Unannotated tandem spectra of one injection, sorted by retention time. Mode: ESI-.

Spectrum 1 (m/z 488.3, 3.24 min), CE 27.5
# mz,rel. int.
376.2,7
406.2,13
408.2,100
409.2,24

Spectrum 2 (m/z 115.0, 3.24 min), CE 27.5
# mz,rel. int.
71.0,3
96.9,1
114.9,100

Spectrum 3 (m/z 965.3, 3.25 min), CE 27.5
# mz,rel. int.
941.3,21
942.1,5
942.7,4
946.9,3
948.0,3
950.3,100
951.1,29

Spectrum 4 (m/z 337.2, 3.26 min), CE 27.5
# mz,rel. int.
293.1,100
294.1,17

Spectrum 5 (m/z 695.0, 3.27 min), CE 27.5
# mz,rel. int.
338.9,4
360.6,4
483.7,9
610.6,3
632.3,6
633.0,10
663.9,9
668.5,26
669.3,5
672.1,6
675.2,34
676.3,6
679.5,100
683.8,22
684.4,6

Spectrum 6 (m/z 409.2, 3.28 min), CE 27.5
# mz,rel. int.
329.3,100
330.2,16
365.2,3
366.1,4
390.1,6
391.1,5

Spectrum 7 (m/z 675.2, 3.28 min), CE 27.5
# mz,rel. int.
277.1,8
278.2,4
293.1,37
294.2,4
337.1,100
338.1,15

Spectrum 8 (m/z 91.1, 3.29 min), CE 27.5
# mz,rel. int.
59.0,5
70.9,6
89.0,3
90.9,100

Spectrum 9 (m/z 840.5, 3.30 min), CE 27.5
# mz,rel. int.
453.0,40
483.1,32
502.2,35
506.3,29
522.6,20
540.6,53
607.3,34
647.1,31
667.4,21
707.7,20
722.1,34
728.0,37
780.0,32
795.1,84
796.3,100
797.2,37
799.4,35
807.4,22
809.0,69
810.5,65
811.4,39
815.0,37
817.3,41
819.4,99
821.2,80
822.8,40
824.1,45
830.2,29

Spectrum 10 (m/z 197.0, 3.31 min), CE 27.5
# mz,rel. int.
124.9,100
154.0,4
165.0,20
181.0,5

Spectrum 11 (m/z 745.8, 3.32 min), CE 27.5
# mz,rel. int.
472.1,4
589.4,4
664.5,3
668.4,3
669.5,7
675.0,4
685.3,16
697.1,3
700.2,17
702.7,3
706.1,11
715.3,3
717.0,10
721.4,6
722.9,3
724.3,10
725.7,30
726.8,31
728.2,11
730.2,100
730.9,34
732.1,5
733.1,11
734.2,17
735.0,12
737.3,9

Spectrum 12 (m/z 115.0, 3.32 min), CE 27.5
# mz,rel. int.
70.9,2
97.1,2
115.0,100

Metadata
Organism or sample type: Rattus norvegicus
Mass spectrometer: Thermo Q Exactive Orbitrap
Material: brain tissue
Method: negative mode, reversed phase C18-PFP
Sample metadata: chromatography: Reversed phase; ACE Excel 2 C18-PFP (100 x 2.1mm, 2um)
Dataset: Cocaine administration and withdrawal
